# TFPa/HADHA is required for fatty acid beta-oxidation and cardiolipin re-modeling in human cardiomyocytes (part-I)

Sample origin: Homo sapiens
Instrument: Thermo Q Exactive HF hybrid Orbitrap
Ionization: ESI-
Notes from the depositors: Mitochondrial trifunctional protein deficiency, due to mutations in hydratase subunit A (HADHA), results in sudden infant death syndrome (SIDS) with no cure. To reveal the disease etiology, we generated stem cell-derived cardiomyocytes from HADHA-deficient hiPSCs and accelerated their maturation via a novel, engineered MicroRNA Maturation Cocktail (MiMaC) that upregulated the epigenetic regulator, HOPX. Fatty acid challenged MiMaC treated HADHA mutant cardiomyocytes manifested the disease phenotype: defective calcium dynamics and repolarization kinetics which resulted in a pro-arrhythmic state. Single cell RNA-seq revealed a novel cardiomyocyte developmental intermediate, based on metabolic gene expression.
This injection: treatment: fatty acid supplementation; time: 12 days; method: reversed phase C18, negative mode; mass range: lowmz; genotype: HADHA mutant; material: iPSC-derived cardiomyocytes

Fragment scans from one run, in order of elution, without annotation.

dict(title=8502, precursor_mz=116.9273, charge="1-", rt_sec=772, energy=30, mass=[116.927, 99.925], ab=[100, 23])

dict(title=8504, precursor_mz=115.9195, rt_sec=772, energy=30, mass=[115.920, 89.013, 99.925, 76.903, 89.008], ab=[100, 42, 29, 5, 5])

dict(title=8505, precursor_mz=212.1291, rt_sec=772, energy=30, mass=[148.112, 146.097, 141.000, 92.049, 136.043, 156.012], ab=[100, 47, 30, 29, 23, 21])

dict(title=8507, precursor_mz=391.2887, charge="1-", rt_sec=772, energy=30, mass=[331.268, 293.143, 301.682, 244.300], ab=[100, 25, 24, 24])

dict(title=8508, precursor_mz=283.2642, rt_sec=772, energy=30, mass=[283.264, 200.944, 119.977, 201.025, 220.200], ab=[100, 8, 1, 1, 1])

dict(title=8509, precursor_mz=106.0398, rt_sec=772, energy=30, mass=[106.040], ab=[100])

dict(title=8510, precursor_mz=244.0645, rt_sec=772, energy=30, mass=[115.919, 158.975, 184.043, 100.933, 217.901, 166.032], ab=[100, 41, 37, 37, 13, 5])

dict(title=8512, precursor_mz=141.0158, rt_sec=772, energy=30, mass=[98.358, 91.957, 75.117], ab=[100, 85, 81])

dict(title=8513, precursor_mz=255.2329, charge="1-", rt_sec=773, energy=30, mass=[255.233, 218.263], ab=[100, 1])

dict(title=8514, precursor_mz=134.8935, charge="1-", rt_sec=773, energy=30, mass=[134.894, 99.924, 126.985], ab=[100, 1, 1])

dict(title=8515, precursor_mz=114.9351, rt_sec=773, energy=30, mass=[114.934, 97.930, 85.093, 78.094], ab=[100, 10, 1, 1])

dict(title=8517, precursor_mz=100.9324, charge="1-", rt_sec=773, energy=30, mass=[100.932, 99.925, 100.966, 100.912], ab=[100, 63, 2, 1])

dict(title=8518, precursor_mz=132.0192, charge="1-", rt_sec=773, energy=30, mass=[77.013, 91.029], ab=[100, 94])

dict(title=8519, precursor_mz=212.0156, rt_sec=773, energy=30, mass=[148.112, 146.096, 92.049, 141.000, 156.011, 136.043, 134.027], ab=[100, 44, 28, 27, 22, 22, 5])

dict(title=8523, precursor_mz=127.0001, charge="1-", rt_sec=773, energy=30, mass=[83.361, 78.008, 77.825], ab=[100, 93, 87])

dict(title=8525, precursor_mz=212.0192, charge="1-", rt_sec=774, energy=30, mass=[148.112, 146.096, 141.000, 92.049, 156.012, 136.043], ab=[100, 44, 27, 27, 21, 20])

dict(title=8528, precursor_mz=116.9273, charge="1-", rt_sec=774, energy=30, mass=[116.927, 99.925, 90.008], ab=[100, 21, 1])

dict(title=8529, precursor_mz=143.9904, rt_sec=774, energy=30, mass=[142.274, 109.468, 95.602, 77.015], ab=[100, 87, 80, 75])

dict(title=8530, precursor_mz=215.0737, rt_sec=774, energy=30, mass=[215.073, 149.116, 147.100, 182.858, 93.052, 144.000, 138.038, 200.823], ab=[100, 10, 6, 4, 2, 1, 1, 1])

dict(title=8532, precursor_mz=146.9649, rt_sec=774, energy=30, mass=[78.547, 71.981, 107.534, 73.659, 113.837], ab=[100, 89, 82, 79, 78])

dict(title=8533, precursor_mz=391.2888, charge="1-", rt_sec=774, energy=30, mass=[331.264, 332.256, 305.076, 75.892, 120.135], ab=[100, 33, 32, 31, 28])

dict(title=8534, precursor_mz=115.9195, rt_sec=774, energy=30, mass=[115.919, 89.013, 99.925], ab=[100, 49, 31])

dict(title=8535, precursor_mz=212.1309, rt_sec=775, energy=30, mass=[148.112, 146.097, 141.000, 92.049, 136.043, 156.011], ab=[100, 39, 27, 24, 18, 18])

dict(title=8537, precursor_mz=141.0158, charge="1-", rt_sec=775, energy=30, mass=[141.019, 94.953], ab=[100, 74])

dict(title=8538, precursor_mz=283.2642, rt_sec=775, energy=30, mass=[283.264, 200.943, 217.563, 201.026], ab=[100, 6, 2, 1])

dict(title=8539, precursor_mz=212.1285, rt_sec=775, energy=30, mass=[148.112, 146.097, 92.049, 141.000, 136.043, 156.011], ab=[100, 51, 30, 27, 26, 21])

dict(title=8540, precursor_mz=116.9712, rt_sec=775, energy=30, mass=[99.925], ab=[100])

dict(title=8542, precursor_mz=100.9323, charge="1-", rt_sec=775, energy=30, mass=[100.932, 99.925, 100.966], ab=[100, 80, 3])

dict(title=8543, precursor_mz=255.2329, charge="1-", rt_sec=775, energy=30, mass=[255.233], ab=[100])

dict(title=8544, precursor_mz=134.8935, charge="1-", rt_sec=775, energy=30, mass=[134.894, 134.865], ab=[100, 3])

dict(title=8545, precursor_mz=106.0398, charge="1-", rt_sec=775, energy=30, mass=[106.040, 102.764], ab=[100, 2])

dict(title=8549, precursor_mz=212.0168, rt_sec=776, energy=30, mass=[148.112, 146.096, 141.000, 92.049, 136.043, 156.011, 134.027], ab=[100, 42, 30, 25, 20, 19, 6])

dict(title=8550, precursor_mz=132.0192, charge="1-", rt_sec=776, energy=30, mass=[91.029, 77.013, 132.020, 79.110], ab=[100, 45, 31, 16])

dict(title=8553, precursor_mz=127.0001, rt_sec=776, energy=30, mass=[104.490], ab=[100])

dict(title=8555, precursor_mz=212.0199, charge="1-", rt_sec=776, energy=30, mass=[148.112, 146.096, 141.000, 92.049, 156.011, 136.043], ab=[100, 43, 30, 28, 21, 20])

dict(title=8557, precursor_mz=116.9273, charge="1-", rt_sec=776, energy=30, mass=[116.927, 99.925, 90.008], ab=[100, 23, 1])

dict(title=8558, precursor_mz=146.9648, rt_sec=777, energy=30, mass=[117.754], ab=[100])

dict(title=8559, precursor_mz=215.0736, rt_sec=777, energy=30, mass=[215.073, 149.116, 147.100, 93.052, 182.859, 143.999, 142.996, 138.038, 92.049, 100.937, 153.068], ab=[100, 10, 4, 3, 1, 1, 1, 1, 1, 1, 1])

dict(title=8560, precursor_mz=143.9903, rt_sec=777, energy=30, mass=[99.925], ab=[100])

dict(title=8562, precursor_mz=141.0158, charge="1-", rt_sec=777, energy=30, mass=[141.018, 79.863, 74.055, 71.725], ab=[100, 95, 92, 90])

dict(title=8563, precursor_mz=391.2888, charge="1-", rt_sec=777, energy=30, mass=[331.267, 219.441, 126.344, 269.128, 75.035, 124.252, 187.362], ab=[100, 43, 26, 25, 24, 23, 23])

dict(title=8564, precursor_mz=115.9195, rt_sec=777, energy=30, mass=[115.920, 89.013, 99.925], ab=[100, 56, 13])

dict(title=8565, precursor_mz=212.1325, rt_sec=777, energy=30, mass=[148.112, 146.096, 141.000, 92.049, 136.043, 156.011, 134.027], ab=[100, 44, 31, 30, 20, 19, 6])

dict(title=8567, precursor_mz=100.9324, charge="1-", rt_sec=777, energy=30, mass=[100.932, 99.925, 100.967], ab=[100, 77, 4])

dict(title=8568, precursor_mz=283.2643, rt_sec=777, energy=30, mass=[283.264, 200.945, 201.025, 118.969, 78.958], ab=[100, 3, 2, 1, 1])

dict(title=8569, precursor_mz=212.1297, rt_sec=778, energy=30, mass=[148.112, 146.096, 141.000, 92.049, 136.043, 156.011], ab=[100, 45, 29, 27, 20, 20])

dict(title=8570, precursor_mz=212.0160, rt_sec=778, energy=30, mass=[148.112, 146.097, 141.000, 92.049, 136.043, 156.011, 134.027], ab=[100, 42, 28, 26, 22, 21, 5])

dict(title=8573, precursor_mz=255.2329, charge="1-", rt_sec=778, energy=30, mass=[255.233, 218.266], ab=[100, 1])

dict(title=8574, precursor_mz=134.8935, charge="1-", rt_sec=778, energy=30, mass=[134.894, 99.924], ab=[100, 2])

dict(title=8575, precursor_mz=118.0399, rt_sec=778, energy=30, mass=[100.925, 118.040, 91.029], ab=[100, 86, 45])

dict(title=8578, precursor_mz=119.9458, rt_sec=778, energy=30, mass=[79.304, 95.535], ab=[100, 99])

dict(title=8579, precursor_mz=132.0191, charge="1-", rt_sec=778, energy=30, mass=[77.013, 91.029, 105.045, 92.099, 132.019, 70.941], ab=[100, 86, 28, 21, 19, 17])

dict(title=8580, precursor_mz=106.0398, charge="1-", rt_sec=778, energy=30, mass=[106.040], ab=[100])

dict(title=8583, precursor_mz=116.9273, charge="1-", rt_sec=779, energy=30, mass=[116.927, 99.925, 90.008], ab=[100, 24, 1])

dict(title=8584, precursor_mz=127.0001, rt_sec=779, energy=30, mass=[76.313, 114.166, 101.353], ab=[100, 96, 89])

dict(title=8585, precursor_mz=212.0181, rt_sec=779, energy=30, mass=[148.112, 146.096, 141.000, 92.049, 136.043, 156.012, 134.027], ab=[100, 44, 32, 28, 21, 21, 5])

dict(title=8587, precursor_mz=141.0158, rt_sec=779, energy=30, mass=[141.020, 124.999, 97.740], ab=[100, 91, 85])

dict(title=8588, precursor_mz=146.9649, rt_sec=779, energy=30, mass=[113.792, 124.675, 80.078, 73.109], ab=[100, 96, 94, 88])

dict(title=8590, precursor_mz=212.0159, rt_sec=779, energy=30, mass=[148.112, 146.096, 92.049, 141.000, 136.043, 156.011, 134.027], ab=[100, 47, 31, 29, 21, 17, 6])

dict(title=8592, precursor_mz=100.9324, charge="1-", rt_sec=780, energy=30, mass=[100.932, 99.925, 100.967], ab=[100, 66, 2])

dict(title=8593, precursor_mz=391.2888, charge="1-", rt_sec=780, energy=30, mass=[219.439, 331.268, 185.031, 97.319, 212.858, 271.566], ab=[100, 95, 68, 53, 48, 45])

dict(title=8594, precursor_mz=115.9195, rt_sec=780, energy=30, mass=[115.919, 89.013, 99.925, 74.053], ab=[100, 70, 14, 10])

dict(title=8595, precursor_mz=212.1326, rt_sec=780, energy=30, mass=[148.112, 146.097, 141.000, 92.049, 136.043, 156.012], ab=[100, 47, 31, 30, 24, 23])

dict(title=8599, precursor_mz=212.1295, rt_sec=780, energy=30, mass=[148.112, 146.097, 141.000, 92.049, 136.043, 156.012, 134.027], ab=[100, 43, 29, 27, 21, 19, 5])

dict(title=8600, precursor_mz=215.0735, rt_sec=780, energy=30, mass=[215.073, 149.116, 147.099, 182.859, 144.000, 93.052, 194.190, 83.070], ab=[100, 11, 4, 4, 2, 1, 1, 1])
